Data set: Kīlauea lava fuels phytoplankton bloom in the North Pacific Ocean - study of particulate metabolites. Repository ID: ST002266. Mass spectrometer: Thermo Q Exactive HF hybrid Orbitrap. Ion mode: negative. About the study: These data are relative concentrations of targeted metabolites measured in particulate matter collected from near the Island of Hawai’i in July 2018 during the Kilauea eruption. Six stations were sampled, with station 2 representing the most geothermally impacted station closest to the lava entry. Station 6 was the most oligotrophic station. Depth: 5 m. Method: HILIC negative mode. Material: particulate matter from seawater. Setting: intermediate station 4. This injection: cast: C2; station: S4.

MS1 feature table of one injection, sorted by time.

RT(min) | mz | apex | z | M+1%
19.30 | 82.040 | 8.4e4 | - | -
19.31 | 214.080 | 2.9e5 | - | -
19.31 | 92.049 | 2.1e5 | - | -
19.33 | 227.719 | 1.4e5 | - | -
19.33 | 61.004 | 9.5e4 | - | -
19.33 | 283.630 | 7.9e4 | - | -
19.33 | 98.955 | 6.2e4 | - | -
19.34 | 114.935 | 2.9e5 | - | -
19.34 | 190.918 | 7.8e4 | - | -
19.36 | 60.979 | 9.5e4 | - | -
19.36 | 134.960 | 9.3e4 | - | -
19.37 | 148.051 | 1.3e5 | - | -
19.37 | 140.965 | 9.7e4 | - | -
19.41 | 61.009 | 1.7e5 | - | -
19.41 | 60.974 | 1.1e5 | - | -
19.42 | 132.056 | 3.1e5 | - | -
19.42 | 91.029 | 2.5e5 | - | -
19.42 | 145.051 | 2.3e5 | - | -
19.42 | 92.024 | 1.7e5 | - | -
19.42 | 82.029 | 1.3e5 | - | -
19.42 | 98.024 | 1.3e5 | - | -
19.42 | 95.024 | 8.5e4 | - | -
19.42 | 148.112 | 7.1e4 | - | -
19.42 | 165.019 | 5.6e4 | - | -
19.44 | 560.877 | 9.5e4 | - | -
19.44 | 156.942 | 5.8e4 | - | -
19.45 | 227.721 | 1.2e5 | - | -
19.45 | 250.922 | 7.1e4 | - | -
19.45 | 193.973 | 6.5e4 | - | -
19.45 | 326.875 | 6.1e4 | - | -
19.45 | 135.982 | 5.9e4 | - | -
19.47 | 164.939 | 1.4e5 | - | -
19.47 | 208.950 | 1.4e5 | - | -
19.47 | 312.897 | 5.6e4 | - | -
19.48 | 61.027 | 2.2e5 | - | -
19.48 | 171.138 | 1.3e5 | - | -
19.48 | 129.091 | 7.2e4 | - | -
19.50 | 61.010 | 1.2e5 | - | -
19.50 | 98.966 | 6.3e4 | - | -
19.51 | 192.972 | 2.0e5 | - | -
19.51 | 61.017 | 1.5e5 | - | -
19.53 | 114.935 | 3.5e5 | - | -
19.53 | 107.933 | 9.6e4 | - | -
19.53 | 60.967 | 9.5e4 | - | -
19.53 | 138.913 | 6.6e4 | - | -
19.53 | 218.970 | 5.9e4 | - | -
19.54 | 136.939 | 7.8e4 | - | -
19.54 | 320.886 | 6.3e4 | - | -
19.56 | 318.858 | 1.4e5 | - | -
19.56 | 86.024 | 7.7e4 | - | -
19.56 | 150.066 | 6.8e4 | - | -
19.56 | 112.984 | 5.6e4 | - | -
19.61 | 174.940 | 1.5e5 | - | -
19.61 | 65.997 | 1.3e5 | - | -
19.61 | 105.045 | 1.1e5 | - | -
19.61 | 108.019 | 5.4e4 | - | -
19.62 | 114.935 | 3.3e5 | - | -
19.62 | 148.051 | 1.3e5 | - | -
19.64 | 95.979 | 1.3e5 | - | -
19.64 | 123.055 | 8.6e4 | - | -
19.64 | 98.966 | 8.5e4 | - | -
19.64 | 107.043 | 8.2e4 | - | -
19.64 | 162.976 | 5.5e4 | - | -
19.65 | 237.125 | 9.1e4 | - | -
19.65 | 328.906 | 7.1e4 | - | -
19.67 | 131.035 | 1.6e5 | - | -
19.67 | 60.980 | 1.2e5 | - | -
19.67 | 263.912 | 1.2e5 | - | -
19.68 | 82.029 | 1.4e5 | - | -
19.68 | 133.051 | 7.1e4 | - | -
19.70 | 61.017 | 1.5e5 | - | -
19.70 | 89.023 | 9.1e4 | - | -
19.71 | 156.000 | 1.0e5 | - | -
19.73 | 61.027 | 2.1e5 | - | -
19.73 | 145.051 | 1.6e5 | - | -
19.73 | 136.051 | 1.4e5 | - | -
19.73 | 66.009 | 1.2e5 | - | -
19.73 | 111.019 | 6.5e4 | - | -
19.73 | 147.067 | 5.4e4 | - | -
19.75 | 258.911 | 9.3e4 | - | -
19.78 | 65.013 | 2.3e5 | - | -
19.78 | 121.051 | 1.4e5 | - | -
19.78 | 118.040 | 1.1e5 | - | -
19.78 | 60.967 | 1.1e5 | - | -
19.78 | 96.976 | 8.8e4 | - | -
19.78 | 172.976 | 8.3e4 | - | -
19.79 | 212.834 | 7.8e4 | - | -
19.81 | 129.091 | 8.8e4 | - | -
19.81 | 135.982 | 7.9e4 | - | -
19.81 | 152.035 | 5.6e4 | - | -
19.82 | 114.935 | 3.5e5 | - | -
19.82 | 120.056 | 1.6e5 | - | -
19.82 | 134.035 | 1.2e5 | - | -
19.87 | 60.947 | 2.0e5 | - | -
19.87 | 214.832 | 1.0e5 | - | -
19.87 | 61.010 | 8.8e4 | - | -
19.87 | 326.876 | 8.1e4 | - | -
19.88 | 117.019 | 5.3e4 | - | -
19.90 | 165.019 | 6.4e4 | - | -
19.92 | 61.017 | 1.5e5 | - | -
